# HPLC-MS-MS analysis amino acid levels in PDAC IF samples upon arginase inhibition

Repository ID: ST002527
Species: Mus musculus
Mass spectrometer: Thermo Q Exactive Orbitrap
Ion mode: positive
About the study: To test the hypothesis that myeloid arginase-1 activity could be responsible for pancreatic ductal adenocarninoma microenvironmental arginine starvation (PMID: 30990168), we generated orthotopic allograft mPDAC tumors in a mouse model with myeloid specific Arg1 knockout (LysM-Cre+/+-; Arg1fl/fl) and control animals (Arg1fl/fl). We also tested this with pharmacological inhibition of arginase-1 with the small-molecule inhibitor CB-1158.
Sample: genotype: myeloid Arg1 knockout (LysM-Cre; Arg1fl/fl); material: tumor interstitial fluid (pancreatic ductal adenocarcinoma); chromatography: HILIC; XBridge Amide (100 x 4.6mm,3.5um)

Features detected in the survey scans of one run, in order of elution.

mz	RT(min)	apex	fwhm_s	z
319.172	4.58	4.3e4	28	-
144.065	4.61	4.5e4	77	-
87.092	4.66	2.7e4	31	-
215.144	4.73	1.3e5	42	-
192.147	4.73	8.2e4	34	-
289.928	4.73	3.4e4	28	-
191.008	4.78	2.2e5	42	-
230.115	4.80	6.1e5	39	1
174.149	4.80	4.7e5	34	1
206.982	4.80	1.8e5	42	-
497.235	4.80	1.3e5	29	1
193.156	4.80	6.5e4	20	-
369.285	4.80	4.1e4	31	-
185.128	4.80	4.0e4	44	-
453.209	4.83	2.7e5	18	1
432.279	4.83	2.3e5	25	1
476.306	4.83	1.6e5	18	1
175.034	4.83	7.7e4	41	-
393.209	4.83	6.8e4	15	-
437.235	4.83	3.9e4	25	-
209.138	4.83	2.8e4	36	-
151.087	4.83	2.8e4	72	-
93.065	4.83	2.7e4	72	-
365.156	4.85	6.3e5	20	1
409.182	4.85	3.9e5	16	1
388.253	4.85	3.3e5	19	1
192.150	4.85	1.9e5	36	-
349.183	4.85	1.6e5	18	-
158.154	4.85	1.5e5	76	-
283.175	4.85	1.1e5	25	-
290.127	4.85	7.5e4	39	-
192.145	4.85	4.4e4	31	-
92.110	4.85	2.9e4	72	-
321.130	4.87	8.7e5	25	1
261.131	4.87	8.1e5	23	1
256.175	4.87	7.5e5	26	-
300.201	4.87	7.0e5	28	1
239.149	4.87	7.0e5	34	1
344.227	4.87	5.7e5	26	1
305.157	4.87	3.9e5	20	1
301.284	4.87	1.8e5	18	1
253.175	4.87	9.6e4	18	-
253.133	4.87	9.1e4	18	-
235.076	4.87	8.3e4	18	-
341.227	4.87	7.0e4	22	-
354.235	4.87	3.0e4	25	-
385.254	4.87	2.8e4	20	-
297.202	4.90	1.8e5	18	1
157.142	4.90	6.4e4	52	-
226.890	4.90	3.1e4	20	-
327.201	4.90	2.8e4	13	-
107.967	4.92	9.4e4	60	-
190.144	4.92	8.8e4	41	-
302.243	4.92	5.4e4	43	-
309.869	4.92	4.4e4	28	-
194.117	4.92	4.3e4	60	-
164.967	4.92	3.9e4	60	-
192.190	4.92	3.6e4	38	-
343.258	4.92	3.3e4	25	-
410.821	4.92	2.8e4	25	-
123.941	4.95	3.6e5	62	-
224.892	4.95	1.6e5	47	-
353.232	4.95	1.3e5	23	-
208.918	4.95	7.4e4	34	-
282.850	4.95	5.0e4	51	-
242.864	4.95	4.4e4	32	-
250.201	4.95	3.5e4	38	-
240.866	4.97	1.8e5	50	-
383.801	4.97	3.6e4	29	-
141.066	4.97	3.0e4	72	-
141.913	5.00	1.4e5	59	-
325.843	5.00	7.7e4	26	-
341.817	5.00	5.0e4	35	-
148.993	5.00	4.4e4	54	-
247.094	5.00	2.9e4	39	-
467.180	5.02	5.9e5	18	1
114.091	5.02	1.6e5	82	-
97.076	5.02	1.0e5	185	-
314.217	5.02	7.6e4	41	-
180.109	5.02	4.9e4	42	-
378.215	5.02	4.9e4	40	-
270.191	5.02	4.8e4	42	-
155.118	5.02	4.4e4	52	-
426.795	5.02	3.9e4	29	-
388.268	5.02	3.1e4	22	-
253.164	5.02	2.9e4	39	-
398.312	5.04	2.0e5	38	1
491.299	5.04	1.7e5	38	1
476.328	5.04	1.2e5	35	-
194.163	5.04	1.2e5	34	-
362.241	5.04	1.2e5	38	1
484.206	5.04	1.1e5	15	-
489.162	5.04	8.2e4	18	-
141.102	5.04	7.3e4	74	-
192.174	5.04	4.3e4	35	-
109.076	5.04	4.2e4	90	-
192.143	5.04	2.8e4	34	-
192.179	5.09	3.1e4	22	-
81.047	5.09	3.0e4	34	-
475.325	5.12	4.8e5	37	-
